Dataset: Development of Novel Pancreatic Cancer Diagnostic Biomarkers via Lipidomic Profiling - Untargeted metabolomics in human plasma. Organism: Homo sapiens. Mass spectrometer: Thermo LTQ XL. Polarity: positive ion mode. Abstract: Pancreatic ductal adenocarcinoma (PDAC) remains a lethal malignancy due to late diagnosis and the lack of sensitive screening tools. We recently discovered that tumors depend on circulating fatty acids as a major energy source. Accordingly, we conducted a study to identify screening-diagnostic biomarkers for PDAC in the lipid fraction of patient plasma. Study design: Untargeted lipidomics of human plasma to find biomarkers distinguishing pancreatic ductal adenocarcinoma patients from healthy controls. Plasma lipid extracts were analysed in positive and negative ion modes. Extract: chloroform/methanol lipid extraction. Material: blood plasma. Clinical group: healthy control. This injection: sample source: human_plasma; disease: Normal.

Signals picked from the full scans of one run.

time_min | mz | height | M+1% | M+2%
0.16 | 121.122 | 4.6e7 | - | -
0.22 | 121.122 | 4.8e7 | - | -
0.27 | 302.143 | 7.4e5 | - | -
0.35 | 121.122 | 5.2e7 | - | -
0.37 | 62.068 | 6.3e5 | - | -
0.41 | 302.143 | 8.1e5 | - | -
0.49 | 121.122 | 5.6e7 | - | -
0.49 | 62.068 | 6.6e5 | - | -
1.01 | 145.786 | 5.0e5 | - | -
1.02 | 121.122 | 6.1e7 | - | -
1.02 | 199.168 | 5.4e5 | - | -
1.07 | 138.906 | 1.3e6 | - | -
1.09 | 162.112 | 1.8e6 | - | -
1.11 | 203.052 | 6.7e6 | - | -
1.11 | 116.070 | 2.2e6 | - | -
1.11 | 80.947 | 2.1e6 | - | -
1.15 | 140.067 | 1.4e6 | - | -
1.15 | 136.047 | 1.2e6 | - | -
1.16 | 83.046 | 1.6e7 | - | -
1.16 | 118.086 | 3.6e6 | - | -
1.16 | 114.066 | 1.4e6 | - | -
1.16 | 216.922 | 1.4e6 | - | -
1.18 | 301.140 | 1.0e7 | 17 | -
1.18 | 281.171 | 2.3e6 | - | -
1.21 | 90.976 | 4.7e6 | - | -
1.21 | 219.026 | 2.1e6 | - | -
1.22 | 226.950 | 3.2e6 | - | -
1.22 | 317.114 | 2.5e6 | - | -
1.24 | 158.963 | 3.5e6 | - | -
1.24 | 106.950 | 1.4e6 | - | -
1.25 | 242.924 | 1.4e6 | - | -
1.29 | 157.083 | 2.5e6 | - | -
1.30 | 166.085 | 3.7e6 | - | -
1.31 | 132.101 | 7.3e6 | - | -
1.34 | 245.135 | 2.5e6 | - | -
1.40 | 145.016 | 1.2e6 | - | -
1.48 | 185.114 | 2.3e6 | - | -
1.49 | 207.158 | 6.7e6 | - | -
1.49 | 229.140 | 6.0e6 | - | -
1.49 | 163.132 | 4.2e6 | - | -
